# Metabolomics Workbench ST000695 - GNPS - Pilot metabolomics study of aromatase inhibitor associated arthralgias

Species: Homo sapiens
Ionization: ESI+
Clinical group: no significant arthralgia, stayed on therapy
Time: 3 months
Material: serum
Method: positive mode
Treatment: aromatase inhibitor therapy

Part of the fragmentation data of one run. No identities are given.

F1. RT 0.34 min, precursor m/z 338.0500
71.0340  0.213, 73.0318  0.046, 88.0594  0.164, 90.0559  0.036, 105.0832  0.031, 124.0317  0.017, 141.0574  0.025, 143.0537  0.013, 177.0333  0.930, 179.0302  1.000, 194.0584  0.021, 196.0573  0.022, 230.0338  0.031, 232.0309  0.069, 283.0353  0.024, 285.0299  0.123

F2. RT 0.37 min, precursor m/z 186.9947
80.9459  0.041, 104.9875  1.000, 105.0168  0.011, 112.8893  0.142

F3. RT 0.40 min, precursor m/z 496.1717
114.8913  0.028, 136.9445  0.011, 218.9412  0.103, 234.9131  0.020, 241.9955  0.046, 316.9246  0.012, 397.8445  0.013, 439.1429  0.055, 439.1557  0.094, 453.1450  0.111, 468.1679  0.237, 496.1729  1.000

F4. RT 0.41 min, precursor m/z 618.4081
89.0594  0.133, 136.9402  0.329, 147.1089  0.128, 234.9191  0.296, 268.8297  0.115, 292.8879  0.180, 294.8722  0.256, 310.8623  0.232, 414.9039  0.143, 520.6667  0.160, 533.2662  0.162, 536.1424  0.386, 536.2361  0.163, 569.2722  1.000, 569.7812  0.126, 582.2521  0.170, 585.6500  0.255, 600.2535  0.172

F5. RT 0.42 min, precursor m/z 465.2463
112.8977  0.006, 120.9669  0.009, 136.9399  0.105, 202.9695  0.038, 218.9443  0.067, 236.9198  0.008, 284.9723  0.051, 300.9461  0.160, 316.9226  0.008, 366.9769  0.017, 367.0096  0.007, 367.0322  0.021, 367.0554  0.009, 382.9479  0.015, 382.9946  0.005, 383.0160  0.022, 463.7450  0.010, 465.2455  1.000

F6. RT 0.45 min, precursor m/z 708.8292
136.9404  0.281, 176.8723  0.029, 210.8598  0.012, 218.9421  0.195, 234.9159  0.604, 316.9214  0.719, 332.8959  0.677, 414.8984  0.432, 414.9231  0.016, 430.8734  0.108, 512.8734  0.941, 528.8578  0.087, 610.8503  1.000, 610.8933  0.049, 611.3364  0.049, 643.3729  0.020, 659.9054  0.021, 708.8287  0.581

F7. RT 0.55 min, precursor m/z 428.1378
59.0531  0.018, 89.0613  0.028, 101.0982  0.005, 131.1036  0.010, 133.0854  0.013, 145.1224  0.030, 147.1001  0.006, 159.1367  0.020, 177.1157  0.015, 189.1479  0.009, 203.1591  0.014, 209.1443  0.007, 235.1548  0.010, 293.1966  0.006, 297.1769  0.008, 411.2971  0.177, 419.3087  0.012, 428.1404  1.000

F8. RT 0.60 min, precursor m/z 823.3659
409.1628  0.217, 437.1927  1.000, 453.1668  0.048, 823.3693  0.192

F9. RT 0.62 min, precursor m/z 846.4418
119.0861  0.129, 135.0809  0.045, 281.1391  0.097, 295.1177  0.025, 397.2016  0.025, 413.8868  0.012, 415.2107  1.000, 432.2375  0.413, 846.4411  0.146

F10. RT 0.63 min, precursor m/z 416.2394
91.0550  0.019, 92.0593  0.011, 107.0863  0.016, 117.0694  0.015, 118.0731  0.011, 119.0859  1.000, 120.0891  0.591, 133.0648  0.016, 134.0690  0.012, 135.0804  0.050, 136.0833  0.031, 282.1419  0.014, 398.2063  0.012

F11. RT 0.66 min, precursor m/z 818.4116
105.0700  0.014, 119.0854  0.105, 135.0804  0.025, 267.1222  0.016, 281.1388  0.057, 295.1174  0.012, 387.1790  0.212, 397.1993  0.015, 404.2065  0.101, 415.2110  1.000, 432.2375  0.506, 818.4109  0.157

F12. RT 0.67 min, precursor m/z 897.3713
453.1670  1.000, 455.1683  0.015, 483.1654  0.736, 483.2468  0.021, 897.3732  0.162

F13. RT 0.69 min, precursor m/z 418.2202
91.0533  0.026, 93.0671  0.026, 108.0910  0.011, 116.0608  0.023, 119.0857  0.473, 120.0894  0.453, 121.0943  0.114, 122.0866  0.030, 129.0612  0.006, 133.0685  0.041, 135.0839  0.031, 136.0838  0.050, 137.0900  0.038, 187.1086  0.033, 298.1302  0.037, 401.3450  0.032, 418.2192  1.000

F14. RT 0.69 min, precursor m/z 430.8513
116.9642  0.142, 119.0885  0.036, 133.0648  1.000, 135.0765  0.038, 195.0277  0.138, 237.0772  0.076, 279.1197  0.714, 297.1380  0.170, 395.2933  0.654, 413.2017  0.668, 414.2012  0.100, 415.2067  0.402

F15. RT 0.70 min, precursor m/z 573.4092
89.0613  0.014, 124.9904  0.034, 133.0885  0.021, 159.1418  0.015, 185.0135  0.056, 189.1474  0.032, 191.1244  0.020, 203.1646  0.017, 233.0497  0.022, 259.0635  0.061, 319.0830  0.051, 379.0993  0.024, 437.1954  0.038, 453.1572  0.205, 471.1530  0.013, 513.1779  1.000, 564.8859  0.039, 573.4066  0.462

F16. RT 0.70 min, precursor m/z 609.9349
89.0602  0.020, 116.9684  0.115, 133.0868  0.015, 134.9789  0.028, 145.1238  0.013, 147.1007  0.021, 152.9910  0.017, 159.1388  0.015, 177.1196  0.020, 195.0353  1.000, 196.0377  0.206, 198.7642  0.012, 205.1419  0.015, 219.1512  0.013, 355.0713  0.012, 512.3713  0.020, 601.4329  0.050, 609.9418  0.421

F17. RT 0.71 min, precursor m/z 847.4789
119.0859  0.152, 120.0893  0.041, 135.0803  0.044, 281.1380  0.083, 282.1409  0.036, 295.1163  0.019, 397.2013  0.014, 398.2035  0.013, 415.2112  1.000, 416.2155  0.961, 432.2377  0.385, 433.2419  0.391

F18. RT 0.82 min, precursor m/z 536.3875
87.0833  0.122, 101.0960  0.109, 122.0819  0.158, 191.1194  0.143, 203.1672  0.070, 281.0500  0.073, 299.0382  0.198, 451.1503  0.093, 453.1775  0.162, 454.1718  0.784, 454.2049  0.179, 476.1482  0.071, 476.1830  0.071, 519.2211  0.121, 519.2424  0.149, 527.8698  0.075, 527.8925  0.175, 536.3870  1.000

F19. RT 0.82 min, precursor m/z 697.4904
89.0574  0.014, 133.0880  0.022, 145.1205  0.035, 147.1003  0.018, 159.1340  0.006, 189.1488  0.007, 195.0413  0.027, 264.1985  0.032, 283.1077  0.024, 363.2865  0.028, 437.1915  0.114, 437.2092  0.030, 453.1795  0.067, 454.1767  0.010, 503.2824  0.022, 600.4659  0.036, 688.9719  0.051, 697.4869  1.000

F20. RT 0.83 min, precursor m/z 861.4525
119.0851  0.106, 133.1002  0.088, 147.0646  0.039, 281.1418  0.044, 415.2054  0.293, 416.2128  0.227, 429.2257  0.971, 430.2320  1.000, 432.2376  0.073, 433.2241  0.035, 438.2028  0.036, 446.2248  0.038, 446.2531  0.487, 447.2622  0.571, 453.1717  0.039, 454.1855  0.036, 474.2770  0.030, 861.4470  0.358

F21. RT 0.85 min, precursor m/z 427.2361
59.0628  0.400, 59.0828  0.012, 60.0580  0.007, 131.0919  0.007, 133.0883  0.013, 232.9852  0.009, 324.3300  0.021, 363.3214  0.017, 392.2850  0.023, 410.3211  0.108, 427.2367  1.000

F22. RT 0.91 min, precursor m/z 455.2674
59.0624  1.000, 119.0865  0.035, 438.2299  0.036, 453.7166  0.055

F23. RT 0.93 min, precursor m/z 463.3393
59.0644  0.945, 115.1155  0.084, 119.0854  0.057, 120.0878  0.086, 159.1373  0.132, 177.1130  0.035, 305.2420  0.092, 358.7614  0.199, 399.3208  0.157, 416.2242  0.214, 418.2244  0.483, 422.1806  0.243, 427.3251  0.108, 454.8325  0.112, 463.3412  1.000

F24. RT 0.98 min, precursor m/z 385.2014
59.0628  0.018, 105.0739  0.056, 119.0861  0.032, 123.0787  0.011, 133.0649  1.000, 133.1039  0.026, 235.1315  0.034, 251.1287  0.456, 265.2046  0.013, 321.2547  0.014, 324.9930  0.012, 339.2137  0.014, 340.1982  0.024, 350.2770  0.016, 350.2941  0.011, 367.1995  0.037, 368.2912  0.011, 385.1989  0.015

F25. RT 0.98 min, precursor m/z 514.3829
83.0885  0.050, 89.0613  0.057, 100.1138  0.402, 119.0872  0.149, 133.0677  0.031, 133.0850  0.058, 135.0835  0.028, 177.1141  0.038, 281.1370  0.076, 371.2220  0.105, 415.2106  0.367, 443.3534  0.040, 456.2874  0.140, 461.3604  0.057, 469.2544  0.034, 497.3627  0.201, 505.8667  0.174, 514.3882  1.000

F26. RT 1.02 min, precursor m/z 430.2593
55.0564  0.025, 105.0712  0.023, 119.0919  0.038, 133.0652  0.898, 133.0995  0.031, 161.1315  0.028, 181.1611  0.024, 197.1574  0.019, 235.1341  0.033, 251.1262  1.000, 263.1242  0.029, 279.1274  0.127, 385.2035  0.166, 385.2196  0.043, 395.1879  0.048, 413.1944  0.219, 413.3185  0.045, 430.2581  0.625

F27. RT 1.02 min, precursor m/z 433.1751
105.0700  0.019, 107.0846  0.044, 112.0453  0.017, 119.0858  0.407, 120.0880  0.205, 133.0655  0.108, 134.0680  0.051, 135.0802  0.163, 135.0969  0.020, 136.0853  0.083, 263.1265  0.016, 281.1359  0.147, 282.1409  0.180, 392.1707  0.031, 398.2133  0.016, 416.1531  0.016, 416.2150  1.000, 433.1730  0.100

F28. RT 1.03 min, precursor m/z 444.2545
59.0614  0.035, 119.0848  0.251, 120.0872  0.030, 135.0820  0.031, 175.0607  0.019, 227.0473  0.032, 235.1465  0.050, 287.0733  0.055, 343.1287  0.155, 363.3325  0.027, 391.3196  0.055, 399.1945  0.186, 399.2176  0.074, 409.3148  0.069, 426.2997  0.026, 427.2115  0.299, 427.3387  0.026, 444.2537  1.000

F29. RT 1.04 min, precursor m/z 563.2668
59.0625  0.633, 89.0602  0.028, 195.0354  1.000, 503.1246  0.364, 503.2939  0.775, 527.2870  0.271, 557.3788  0.209

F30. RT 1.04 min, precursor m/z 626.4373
230.2486  1.000, 506.2338  0.035, 566.2717  0.355, 591.4506  0.038, 626.4451  0.802
